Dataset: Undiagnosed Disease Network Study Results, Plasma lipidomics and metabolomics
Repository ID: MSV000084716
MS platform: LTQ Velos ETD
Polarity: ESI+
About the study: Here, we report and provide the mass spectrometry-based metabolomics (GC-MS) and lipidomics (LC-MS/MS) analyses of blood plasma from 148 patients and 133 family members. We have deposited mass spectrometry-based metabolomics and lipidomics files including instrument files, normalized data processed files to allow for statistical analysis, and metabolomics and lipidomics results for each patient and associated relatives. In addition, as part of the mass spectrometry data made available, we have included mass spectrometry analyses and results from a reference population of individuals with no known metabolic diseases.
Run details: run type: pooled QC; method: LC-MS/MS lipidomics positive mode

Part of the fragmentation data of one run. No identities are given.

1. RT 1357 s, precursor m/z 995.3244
836.662	100
935.631	93
907.143	89
778.490	84
976.712	53
727.346	51
828.912	48
696.963	35
712.770	32
844.501	18
833.824	15
812.636	14

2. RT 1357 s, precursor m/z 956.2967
237.079	100
239.076	48
238.080	44
240.077	8
223.064	7
311.098	5
163.061	4
313.096	4
312.100	3
207.069	3
224.065	2
225.057	2

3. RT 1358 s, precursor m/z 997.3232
912.693	100
833.852	94
979.890	80
822.673	67
937.667	54
952.082	52
922.445	51
855.759	50
835.352	45
824.765	34
811.233	33
814.221	31
743.678	29
935.845	24
847.713	22
908.340	22
872.674	21
683.742	20
978.684	18
854.761	16
618.858	16
820.858	16

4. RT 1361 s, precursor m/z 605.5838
346.333	100
299.258	93
570.546	52
272.296	8
225.221	8
135.116	6
243.231	5
235.779	4
122.016	4
303.927	3
148.193	3

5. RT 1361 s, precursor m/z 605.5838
588.513	100
570.571	79
299.230	72
346.332	62
569.625	5
300.273	3
345.378	3

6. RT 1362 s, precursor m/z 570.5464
570.550	100
272.249	67
225.155	32
299.212	28
254.235	18
328.269	12
271.260	8
496.498	6
135.029	6
149.078	5
207.178	3
137.076	3
123.069	3
158.141	3
151.135	3
121.092	3
163.084	2
253.258	2
172.192	2
327.346	2
514.461	2

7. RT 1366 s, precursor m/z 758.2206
281.051	100
299.062	95
184.073	83
149.045	77
359.029	71
341.018	68
415.037	60
221.085	53
355.070	49
225.043	39
344.977	24
239.095	21
285.010	18
429.089	15
167.056	13
326.966	11
147.066	11
475.004	8
207.033	8
400.986	6
267.000	5
223.064	4

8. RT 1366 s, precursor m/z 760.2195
184.073	100
281.051	21
299.061	21
149.045	19
417.034	14
221.084	13
355.070	12
359.028	12
415.036	11
301.059	11
341.018	10
283.048	10
361.026	9
343.016	9
282.051	9
357.067	8
431.087	8
416.036	7
300.062	7
225.043	7
356.070	6
342.019	6

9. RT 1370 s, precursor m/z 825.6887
184.004	100
783.500	48
767.554	21
808.653	21
184.983	16
685.479	9
766.625	6
703.539	5
442.220	3
643.665	3

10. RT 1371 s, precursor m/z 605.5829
588.590	100
570.567	81
299.258	71
346.335	64
587.679	34
265.288	8
569.602	6
300.317	6
575.753	4
589.308	2

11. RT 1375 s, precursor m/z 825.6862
184.065	100
766.617	35
807.704	17
765.646	9
642.616	2
796.057	2

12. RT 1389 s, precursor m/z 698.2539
221.085	100
225.043	79
149.045	57
239.095	41
299.062	37
281.051	37
295.103	30
207.032	13
369.122	11
355.070	10
167.056	10
147.066	9
209.012	5
313.113	4
285.010	2

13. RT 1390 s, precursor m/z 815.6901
184.031	100
184.990	21
797.644	14
796.612	14
186.005	5

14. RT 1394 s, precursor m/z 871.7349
813.566	100
268.124	60
787.591	38
688.481	21
812.459	20
839.948	10
689.641	10
184.067	6
269.288	6
845.216	5
811.492	5
250.085	5
843.134	4
814.655	4
748.471	3
709.783	3
267.017	3
339.280	2

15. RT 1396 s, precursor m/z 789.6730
183.995	100
185.008	20
771.646	13
186.036	7
770.628	7

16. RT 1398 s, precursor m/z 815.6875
184.019	100
797.628	27
185.004	27
186.058	9

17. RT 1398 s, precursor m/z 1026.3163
977.333	100
976.716	18
237.092	13
755.190	7
681.209	3
311.130	3

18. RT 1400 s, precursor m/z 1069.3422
1013.630	100
1012.621	39
1011.517	27
957.496	14
955.812	4

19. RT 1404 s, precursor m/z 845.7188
184.073	100
104.107	24
268.132	21
185.076	10
633.010	5
465.816	5
346.080	4
749.496	4
417.060	3
273.970	3
506.124	3
146.121	3
409.287	3
378.886	3
678.762	3
153.907	3

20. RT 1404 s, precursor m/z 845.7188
836.422	100
268.208	70
761.749	61
184.219	52
787.762	49
530.362	43
816.489	35
630.758	30
269.078	24
837.313	21
827.813	19
631.799	14
518.504	12
185.116	12
492.539	12
682.988	11
746.264	11
521.471	10
680.557	10
786.668	8
808.029	8
607.367	8

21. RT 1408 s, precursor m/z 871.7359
813.577	100
812.481	79
688.721	36
787.664	25
795.699	22
268.067	21
853.897	20
853.123	19
835.752	15
184.033	10
688.034	9
825.632	7
854.985	6
348.192	6
786.465	6
269.152	5
588.149	5
635.595	5
686.543	4
471.190	4
814.366	4
573.402	4

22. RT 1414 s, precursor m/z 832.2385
355.070	100
221.085	46
281.051	41
299.062	38
149.045	31
415.037	23
341.018	23
285.010	22
359.029	21
225.043	20
239.095	16
184.073	16
400.985	11
344.976	9
167.056	6
266.999	6
429.089	5
147.066	5
418.996	4
326.965	4
207.033	3
185.077	3

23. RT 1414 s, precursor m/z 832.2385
355.069	100
281.049	19
503.122	15
429.075	14
299.084	6
576.999	5
267.012	5
341.079	4
285.044	4
815.211	3
415.131	3
221.138	3
803.258	3

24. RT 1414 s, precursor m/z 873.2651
813.643	100
814.608	39
856.770	7
855.590	7
690.631	7
843.706	5
268.158	3
854.266	3
696.862	3
788.703	3
548.711	3
826.713	2
575.448	2
691.822	2
838.876	2

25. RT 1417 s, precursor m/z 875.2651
184.073	100
146.982	15
815.593	15
691.599	8
816.607	5
185.077	4
692.600	4
821.261	3
657.867	3
284.908	3
300.299	3
372.027	3
682.115	3
547.419	3
104.021	3
181.095	3
541.630	3
744.892	3
682.187	3
274.267	3
265.985	2
462.146	2

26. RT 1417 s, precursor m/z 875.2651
815.531	100
816.545	66
183.968	17
845.211	8
691.642	5
692.607	5
601.528	3
835.534	2
575.697	2

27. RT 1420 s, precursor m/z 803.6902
184.036	100
185.031	21
785.719	16
784.755	7
186.036	6
679.620	5
678.609	4

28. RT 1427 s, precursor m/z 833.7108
183.990	100
448.295	31
449.290	30
774.542	24
803.987	18
815.627	14
804.611	10
386.292	8
385.205	8
824.815	7
618.649	4
824.010	4
619.616	3
644.698	2

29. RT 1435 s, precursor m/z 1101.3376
237.079	100
238.080	38
239.076	21
223.064	8
163.061	5
311.100	5
240.077	3
149.045	3
224.064	3
207.069	3
225.044	3
221.085	2

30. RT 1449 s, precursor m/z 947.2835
864.878	100
928.910	60
887.816	48
888.827	44
910.710	39
862.614	38
826.706	32
912.042	29
903.625	27
861.717	26
929.823	25
865.807	24
709.567	23
879.719	22
835.702	20
810.509	18
875.813	18
708.628	18
807.963	17
647.889	16
450.445	16
841.799	16

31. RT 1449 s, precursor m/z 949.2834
863.730	100
837.730	82
866.777	51
867.780	39
821.349	28
838.802	24
864.905	22
933.951	21
888.621	19
544.503	19
687.596	15
890.905	14
911.857	14
531.465	13
854.451	13
932.017	12
809.939	11
612.854	11
930.734	11
825.042	11
678.220	10
825.855	10

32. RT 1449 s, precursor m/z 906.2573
184.073	100
355.070	32
359.028	24
341.018	23
221.084	20
281.051	15
149.045	15
225.043	14
299.061	13
429.089	11
185.077	10
285.009	10
239.095	9
415.036	7
400.984	5
125.000	4
266.999	3
207.032	3
147.066	3
344.975	3
418.993	2
167.055	2

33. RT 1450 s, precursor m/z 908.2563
355.070	100
221.084	87
149.045	84
341.017	73
359.028	71
225.043	62
357.068	56
281.051	55
299.061	48
361.027	46
356.071	46
184.073	41
285.010	40
342.018	35
360.029	35
343.016	35
239.095	32
429.088	22
431.088	20
300.062	19
222.084	19
301.059	18

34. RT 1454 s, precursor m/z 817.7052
184.023	100
185.011	25
799.663	20
798.654	9
186.031	7

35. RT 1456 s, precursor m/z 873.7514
184.073	100
268.130	12
185.076	12
250.119	7
557.183	4
458.064	4
505.437	4
727.476	4
611.009	4
138.037	4
260.272	4
135.056	4
330.396	4
403.717	4
163.843	3
258.011	3
870.325	3

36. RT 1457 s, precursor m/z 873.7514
815.660	100
268.096	64
789.741	57
814.396	26
184.105	24
855.815	21
856.674	16
690.752	11
269.162	11
529.284	10
843.896	10
635.352	10
595.401	9
594.291	8
817.575	8
837.505	7
786.644	7
838.803	6
250.048	6
811.885	6
669.465	5
615.047	5

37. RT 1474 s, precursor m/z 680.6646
662.653	100
622.787	64
604.688	28
663.776	15
624.490	14
383.311	10
621.408	5
623.649	5
381.433	4
651.676	4
280.313	4
491.450	4
607.439	4
649.819	4
605.447	4
644.812	3
289.294	3
575.626	3
400.699	3
620.433	3
396.077	3
645.697	3

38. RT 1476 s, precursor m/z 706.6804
580.355	100
648.705	83
630.596	70
579.537	30
689.641	28
688.675	18
647.962	15
454.222	10
337.268	9
436.371	9
581.464	8
670.620	6
467.405	6
646.602	6
184.045	6
523.517	6
338.221	5
549.568	4
265.213	3
339.233	3
662.723	3
661.664	3

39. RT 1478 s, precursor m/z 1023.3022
991.986	100
767.365	66
742.611	46
987.899	45
841.869	35
834.881	33
941.500	32
793.642	31
852.827	29
963.911	29
774.572	28
792.031	27
980.554	17
909.322	17
1005.881	15
1007.133	14
939.137	12
799.551	11
1005.204	10
824.928	7

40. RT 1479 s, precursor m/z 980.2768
281.051	100
299.062	98
355.070	94
221.084	93
359.028	89
341.018	88
149.045	85
225.043	67
415.037	51
239.095	42
285.010	35
429.089	29
344.977	20
400.984	20
266.999	15
167.056	15
207.032	13
147.065	11
326.966	10
475.005	9
418.994	7
295.103	6

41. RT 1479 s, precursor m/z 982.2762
221.084	100
149.045	92
299.061	79
281.051	67
359.028	67
355.070	63
341.018	59
225.043	43
415.037	31
360.028	30
343.018	30
239.095	29
285.008	26
300.062	25
342.019	25
357.067	25
301.061	23
361.026	23
283.049	21
356.071	20
282.051	19
344.978	18

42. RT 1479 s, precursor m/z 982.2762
429.077	100
431.099	81
505.126	79
281.016	77
503.122	62
355.068	59
430.130	57
504.150	52
341.087	33
357.150	31
283.089	28
282.058	28
356.119	25
299.032	20
342.977	20
965.375	19
300.021	17
324.960	15
359.146	13
342.048	12
266.983	12
301.028	10

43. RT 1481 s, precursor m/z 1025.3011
965.641	100
940.649	82
1007.068	58
967.687	57
927.733	49
929.951	42
996.172	40
1008.051	39
900.948	38
880.749	37
838.842	36
928.850	36
681.576	36
921.052	34
943.671	32
988.540	31
987.925	30
964.186	30
935.870	29
868.031	28
989.772	18
1009.237	16

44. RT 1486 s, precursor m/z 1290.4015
1231.093	100
1128.944	100
1274.101	53
1221.797	51
1171.465	47
1104.920	44
1203.883	40
1206.928	39
1239.717	33
585.511	28
975.003	28
839.537	26
1091.053	22
928.703	15
631.596	9
968.187	6

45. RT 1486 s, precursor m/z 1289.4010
1230.748	100
1229.529	99
1245.128	74
1204.170	66
1172.848	65
1204.926	61
1191.824	50
1271.103	50
809.741	49
1206.784	48
955.845	47
1148.020	46
804.712	44
1201.109	38
1133.797	37
1085.645	35
1233.854	35
863.628	34
1102.621	34
1124.685	33
1159.954	32
1173.708	30

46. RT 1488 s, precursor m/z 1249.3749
237.079	100
238.079	22
223.063	12
221.083	5
821.252	5
188.242	5
311.097	5
207.067	5
472.162	5
926.424	5
420.345	5
599.176	4
225.042	4
187.119	4
542.055	4
1034.694	4
637.704	4
766.297	4
1212.778	4
224.070	4
886.702	4
205.060	4

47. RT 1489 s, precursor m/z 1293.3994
1006.021	100
915.611	89
926.624	76
1211.893	71
1229.794	71
837.383	63
1092.977	46
1181.714	41
1157.662	38
1129.628	38
839.820	32
886.700	27
708.415	21
1008.743	19

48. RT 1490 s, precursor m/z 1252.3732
1203.313	100
1202.273	16
981.376	4
980.398	4
1189.467	3

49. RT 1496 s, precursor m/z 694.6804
636.632	100
676.687	94
618.633	60
677.550	16
309.287	7
673.466	6
311.387	6
637.861	6
641.468	5
658.450	5
659.449	5
609.310	4
380.381	4
638.631	4
570.539	4
513.169	4
551.890	4
634.811	4
346.327	3
463.457	3
179.946	3
456.553	3

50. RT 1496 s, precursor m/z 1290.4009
1151.258	100
1105.372	94
838.679	73
707.699	61
1249.868	60
1230.886	56
966.950	48
928.775	43
1209.793	42
903.484	41
1201.201	40
1173.724	39
1097.664	38
956.827	36
963.094	34
811.709	32
1205.630	31
1185.885	26
1263.184	26
1063.936	24
1273.363	19
1255.874	18

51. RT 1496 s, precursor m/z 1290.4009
1204.910	100
1230.807	80
978.643	54
1013.058	44
1271.985	43
928.858	40
1096.267	38
810.625	35
1208.217	35
1246.081	34
1198.062	33
944.637	32
1205.801	31
1237.821	30
896.800	28
1272.904	27
925.140	26
883.222	26
955.001	25
1172.045	24
684.784	23
1123.148	22

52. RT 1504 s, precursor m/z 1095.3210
1078.954	100
1036.728	56
1078.118	49
465.454	46
1038.000	43
1011.694	39
837.869	36
884.978	34
999.997	30
814.528	25
978.683	24
430.323	23
929.159	23
980.782	22
451.415	21
855.255	20
1049.465	18
1075.063	18
1020.946	18
815.999	18
657.680	17
865.716	17

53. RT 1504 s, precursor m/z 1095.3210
1036.865	100
1077.938	87
785.705	80
786.642	67
813.733	51
1035.979	48
465.677	47
1013.598	43
787.892	43
750.413	42
1010.783	40
1051.079	39
952.267	32
264.245	31
1048.819	31
1060.207	31
1078.987	25
759.643	24
1034.923	24
578.116	23
965.304	23
285.291	21

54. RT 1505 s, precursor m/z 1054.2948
355.070	100
221.084	83
281.051	79
149.045	76
299.062	67
359.028	54
225.043	51
341.018	47
239.095	42
356.071	41
285.009	41
300.062	22
342.018	22
416.038	22
344.976	22
360.028	21
282.053	19
415.035	18
222.086	16
266.999	15
400.984	14
147.067	12

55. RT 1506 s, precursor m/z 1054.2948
355.070	100
221.084	77
281.051	70
299.061	68
149.045	65
225.043	56
341.018	52
359.028	48
285.010	41
239.095	33
415.036	29
400.984	18
344.976	17
266.999	13
207.032	13
429.090	12
147.066	11
167.055	7
326.965	7
418.993	6
474.999	4
324.983	4

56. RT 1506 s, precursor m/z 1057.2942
221.084	100
149.045	90
355.070	81
299.061	80
281.051	75
225.043	73
356.070	54
359.028	53
357.067	52
285.010	44
341.017	42
300.063	42
239.094	37
282.052	33
222.085	33
360.029	28
343.018	24
361.026	23
342.018	22
226.042	22
301.058	21
415.038	20

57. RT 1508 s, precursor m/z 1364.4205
1279.931	100
1042.016	70
1307.610	62
1305.183	57
1346.634	50
771.734	40
1345.103	36
569.335	35
1070.857	27
1274.231	25
1326.258	21
1304.146	20

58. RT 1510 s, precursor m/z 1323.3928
237.079	100
238.080	21
223.064	15
499.311	7
681.532	7
131.983	6
311.089	6
903.599	6
421.369	6
692.273	6
218.797	6
764.753	6
423.740	6
351.220	5
518.946	5
1141.199	5
122.090	5
221.857	5

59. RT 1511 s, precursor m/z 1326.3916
237.079	100
238.079	33
239.076	27
223.064	9
617.011	6
758.969	5
225.049	5
634.466	4
610.972	4
281.062	4
574.608	4
138.961	4
644.956	4
113.876	4
257.178	4
95.986	3

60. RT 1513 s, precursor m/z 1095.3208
1078.153	100
1037.020	96
1037.975	66
1014.785	64
1079.104	58
814.711	55
1038.876	53
787.777	51
1076.052	50
1013.756	48
788.740	44
786.722	40
789.735	36
689.626	34
1034.713	31
1007.022	25
770.722	24
913.862	23
908.012	23
837.990	23
963.884	21
912.815	21

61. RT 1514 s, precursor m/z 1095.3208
1035.815	100
1076.995	80
1078.139	74
1036.729	67
1037.792	56
1013.735	56
1034.974	49
813.554	46
1010.601	40
785.589	39
787.580	38
979.632	35
1074.975	30
1059.770	24
1008.196	21
703.556	20
914.899	19
430.175	19
729.519	18
814.610	18
930.909	18
852.833	17

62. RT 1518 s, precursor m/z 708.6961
650.625	100
632.678	48
690.614	11
691.597	7
648.605	4
651.488	4
653.360	3
452.697	3
541.300	3
664.654	3
692.285	2
286.054	2
493.525	2
285.182	2
341.142	2
363.370	2

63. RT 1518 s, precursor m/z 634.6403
265.272	100
264.269	79
266.275	27
283.283	23
282.279	17
616.637	17
253.272	12
252.269	10
368.389	9
284.285	7
634.642	5
254.275	4
369.392	3
